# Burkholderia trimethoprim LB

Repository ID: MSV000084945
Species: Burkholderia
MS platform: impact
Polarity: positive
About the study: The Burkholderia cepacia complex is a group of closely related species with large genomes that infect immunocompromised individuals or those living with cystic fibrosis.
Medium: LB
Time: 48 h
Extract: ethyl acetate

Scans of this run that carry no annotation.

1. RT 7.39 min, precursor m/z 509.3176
<mz>250.1408 251.1438 282.1670 283.1704</mz>
<relInt>27 3 100 13</relInt>

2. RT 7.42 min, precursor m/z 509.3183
<mz>250.1409 251.1436 282.1672 283.1716</mz>
<relInt>28 4 100 13</relInt>

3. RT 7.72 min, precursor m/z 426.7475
<mz>126.0542 163.0383 172.0437 182.0122 218.0928 227.0985 236.1040 291.1582 292.1607 426.7467</mz>
<relInt>5 18 15 9 15 28 11 100 7 10</relInt>

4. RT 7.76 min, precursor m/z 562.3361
<mz>227.0986 236.1044 272.1855 291.1588 292.1599 294.1670 295.1704 426.7473 427.2499 427.7508</mz>
<relInt>6 3 2 38 2 100 7 14 5 2</relInt>

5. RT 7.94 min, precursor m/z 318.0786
<mz>282.1021 283.1101 284.1131 318.0790</mz>
<relInt>10 15 3 100</relInt>

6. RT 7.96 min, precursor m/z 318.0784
<mz>282.1033 283.1097 284.1137 318.0787</mz>
<relInt>14 18 3 100</relInt>

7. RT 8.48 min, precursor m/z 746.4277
<mz>264.1351 265.1381 266.1397 282.1459 505.2809 506.2862</mz>
<relInt>100 16 2 4 13 5</relInt>

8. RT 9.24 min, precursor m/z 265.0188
<mz>88.0212 178.0051 179.0073 180.0025 265.0190</mz>
<relInt>5 100 8 23 15</relInt>

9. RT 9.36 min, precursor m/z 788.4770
<mz>278.1506 279.1541 296.1612 402.7235 403.2243 411.7284 530.3046 530.8077 533.3121 534.3159</mz>
<relInt>100 17 3 1 1 1 2 2 14 6</relInt>

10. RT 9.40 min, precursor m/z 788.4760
<mz>278.1510 279.1545 280.1576 296.1619 402.7220 403.2241 530.3040 530.8063 533.3129 534.3157</mz>
<relInt>100 17 1 3 1 1 2 2 13 5</relInt>

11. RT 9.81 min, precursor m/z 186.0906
<mz>130.0654 143.0732 158.0964 184.0750 186.0909</mz>
<relInt>9 14 4 8 100</relInt>

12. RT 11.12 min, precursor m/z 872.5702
<mz>306.1830 307.1863 308.1900 324.1936 444.7718 586.3666 586.8693 589.3757 590.3796 591.3826</mz>
<relInt>100 18 2 3 1 1 1 18 7 1</relInt>

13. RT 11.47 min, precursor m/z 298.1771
<mz>172.0735 298.1774</mz>
<relInt>5 100</relInt>

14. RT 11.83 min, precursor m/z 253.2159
<mz>144.0803 172.0755 173.0832 184.0749 186.0907 198.0914 200.1062</mz>
<relInt>19 10 100 25 9 14 5</relInt>

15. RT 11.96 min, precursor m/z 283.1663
<mz>144.0805 172.0760 173.0829 174.0879 184.0752 186.0910 187.0980 198.0906 200.1066 283.1660</mz>
<relInt>10 5 100 12 16 15 6 12 6 19</relInt>

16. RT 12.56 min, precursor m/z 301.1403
<mz>144.0808 173.0832 174.0881 186.0903 187.0967 301.1404</mz>
<relInt>1 12 2 4 2 100</relInt>

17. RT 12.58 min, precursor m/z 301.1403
<mz>173.0832 186.0902 301.1409</mz>
<relInt>6 2 100</relInt>

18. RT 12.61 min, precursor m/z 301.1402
<mz>173.0832 186.0923 301.1414</mz>
<relInt>10 2 100</relInt>

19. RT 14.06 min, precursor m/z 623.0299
<mz>331.9560 393.9699 413.9785 415.9733 455.9895 475.9918 477.9885 540.0067 558.0170 623.0342</mz>
<relInt>21 32 22 25 21 27 37 79 28 100</relInt>

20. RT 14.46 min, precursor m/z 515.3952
<mz>112.0275 121.0334 131.0006 223.0480 231.1414 295.1932 350.2568 350.7576 387.2405 515.3950</mz>
<relInt>100 8 6 32 32 8 79 36 10 19</relInt>

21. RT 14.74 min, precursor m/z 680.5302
<mz>115.0859 231.1429 350.2574 350.7594 351.2996 353.2655 354.2686 369.3120 515.3950 515.8976</mz>
<relInt>31 11 48 22 11 100 15 10 32 22</relInt>

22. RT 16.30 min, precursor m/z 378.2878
<mz>112.0276 131.0011 223.0496 267.2673 323.2275 324.2281 341.2366 341.3056 359.2484 378.2892</mz>
<relInt>31 60 11 10 41 10 25 11 17 100</relInt>

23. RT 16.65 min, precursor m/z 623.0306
<mz>331.9561 351.9602 393.9711 413.9771 455.9869 475.9905 477.9874 540.0064 558.0156 623.0297</mz>
<relInt>22 24 40 24 25 35 41 87 30 100</relInt>

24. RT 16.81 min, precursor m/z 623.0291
<mz>331.9544 393.9717 413.9785 415.9723 455.9859 475.9922 477.9862 540.0040 558.0134 623.0308</mz>
<relInt>26 56 32 32 47 37 51 91 23 100</relInt>

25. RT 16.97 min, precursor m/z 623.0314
<mz>289.9426 351.9613 393.9727 413.9748 455.9863 475.9925 477.9915 540.0056 558.0168 623.0314</mz>
<relInt>22 27 39 17 30 27 54 81 36 100</relInt>

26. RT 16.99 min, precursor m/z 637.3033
<mz>83.0490 147.1167 449.1484 581.2416 637.3035</mz>
<relInt>5 9 31 9 100</relInt>

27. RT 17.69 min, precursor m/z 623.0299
<mz>289.9420 331.9534 393.9696 413.9775 455.9872 475.9945 477.9877 540.0067 558.0161 623.0323</mz>
<relInt>28 36 43 25 31 39 49 88 36 100</relInt>

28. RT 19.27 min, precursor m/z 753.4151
<mz>119.0848 120.9657 164.0082 753.4175</mz>
<relInt>4 5 5 100</relInt>

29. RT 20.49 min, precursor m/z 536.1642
<mz>73.0463 147.0651 149.0444 281.0506 282.0512 299.0611 300.0629 326.9649 503.1055 519.1375</mz>
<relInt>27 54 37 100 26 61 16 15 28 19</relInt>

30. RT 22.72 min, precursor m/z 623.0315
<mz>331.9537 393.9702 413.9771 415.9726 455.9886 475.9958 477.9886 540.0073 558.0179 623.0335</mz>
<relInt>20 23 23 17 37 22 36 81 34 100</relInt>

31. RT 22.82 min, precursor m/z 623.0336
<mz>331.9533 351.9580 393.9689 413.9761 455.9865 475.9937 477.9897 540.0058 558.0150 623.0316</mz>
<relInt>36 19 45 24 28 31 69 85 32 100</relInt>

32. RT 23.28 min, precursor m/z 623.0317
<mz>331.9521 393.9705 413.9761 415.9731 455.9859 475.9948 477.9882 540.0057 558.0173 623.0311</mz>
<relInt>23 33 25 20 30 31 38 72 30 100</relInt>

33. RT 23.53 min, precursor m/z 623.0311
<mz>331.9534 393.9705 413.9770 415.9716 455.9875 475.9941 477.9879 540.0070 558.0168 623.0311</mz>
<relInt>16 41 25 18 23 31 43 72 29 100</relInt>

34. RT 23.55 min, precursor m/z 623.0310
<mz>331.9536 393.9701 413.9755 415.9712 455.9861 475.9950 477.9891 540.0083 558.0171 623.0309</mz>
<relInt>21 43 22 22 31 28 46 80 29 100</relInt>

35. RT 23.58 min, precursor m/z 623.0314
<mz>331.9551 393.9715 413.9770 415.9721 455.9868 475.9937 477.9895 540.0070 558.0163 623.0319</mz>
<relInt>27 47 29 20 29 23 40 78 34 100</relInt>

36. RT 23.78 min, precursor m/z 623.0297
<mz>289.9442 331.9548 393.9708 415.9734 455.9892 475.9950 477.9888 540.0046 558.0168 623.0336</mz>
<relInt>30 31 49 25 29 43 50 95 37 100</relInt>

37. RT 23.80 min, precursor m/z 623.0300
<mz>331.9541 393.9714 413.9780 415.9721 455.9871 475.9947 477.9873 540.0046 558.0159 623.0317</mz>
<relInt>20 48 25 25 25 28 47 77 29 100</relInt>

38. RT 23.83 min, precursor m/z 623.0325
<mz>331.9531 351.9599 393.9700 413.9760 455.9863 475.9940 477.9893 540.0058 558.0150 623.0317</mz>
<relInt>24 21 40 23 22 31 44 78 24 100</relInt>

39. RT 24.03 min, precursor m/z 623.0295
<mz>331.9527 393.9711 413.9757 415.9719 455.9872 475.9938 477.9894 540.0074 558.0175 623.0316</mz>
<relInt>23 37 19 20 31 24 43 73 27 100</relInt>

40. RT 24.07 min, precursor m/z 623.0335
<mz>331.9539 393.9703 413.9773 415.9716 455.9910 475.9919 477.9886 540.0077 558.0162 623.0327</mz>
<relInt>27 40 29 25 29 30 48 78 25 100</relInt>

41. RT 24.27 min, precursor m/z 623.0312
<mz>351.9612 393.9695 413.9808 415.9722 455.9874 475.9925 477.9912 540.0067 558.0184 623.0316</mz>
<relInt>21 43 23 19 29 31 35 72 26 100</relInt>

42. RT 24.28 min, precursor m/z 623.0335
<mz>351.9625 393.9703 413.9743 415.9722 455.9906 475.9942 477.9903 540.0073 558.0162 623.0333</mz>
<relInt>18 45 27 24 24 37 40 94 31 100</relInt>

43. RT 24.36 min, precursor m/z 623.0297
<mz>331.9521 393.9728 413.9750 415.9734 455.9882 475.9976 477.9906 540.0070 558.0182 623.0323</mz>
<relInt>28 47 25 32 29 39 50 94 28 100</relInt>

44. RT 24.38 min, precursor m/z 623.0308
<mz>331.9528 393.9704 413.9764 415.9719 455.9859 475.9935 477.9876 540.0063 558.0174 623.0316</mz>
<relInt>29 57 38 23 28 34 53 100 30 89</relInt>

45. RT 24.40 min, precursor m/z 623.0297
<mz>331.9538 351.9624 393.9705 413.9779 455.9884 475.9945 477.9903 540.0059 558.0172 623.0315</mz>
<relInt>33 25 52 27 46 48 63 100 36 98</relInt>

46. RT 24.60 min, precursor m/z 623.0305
<mz>269.9381 331.9532 393.9713 413.9775 415.9731 475.9945 477.9906 540.0052 558.0186 623.0327</mz>
<relInt>18 29 33 18 20 40 46 79 27 100</relInt>

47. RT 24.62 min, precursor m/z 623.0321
<mz>331.9523 351.9602 393.9704 413.9767 455.9881 475.9924 477.9869 540.0060 558.0167 623.0308</mz>
<relInt>29 27 38 20 26 34 45 74 31 100</relInt>

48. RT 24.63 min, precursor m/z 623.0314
<mz>331.9541 393.9713 413.9778 415.9744 455.9883 475.9929 477.9905 540.0053 558.0192 623.0311</mz>
<relInt>19 39 22 24 28 33 50 70 27 100</relInt>
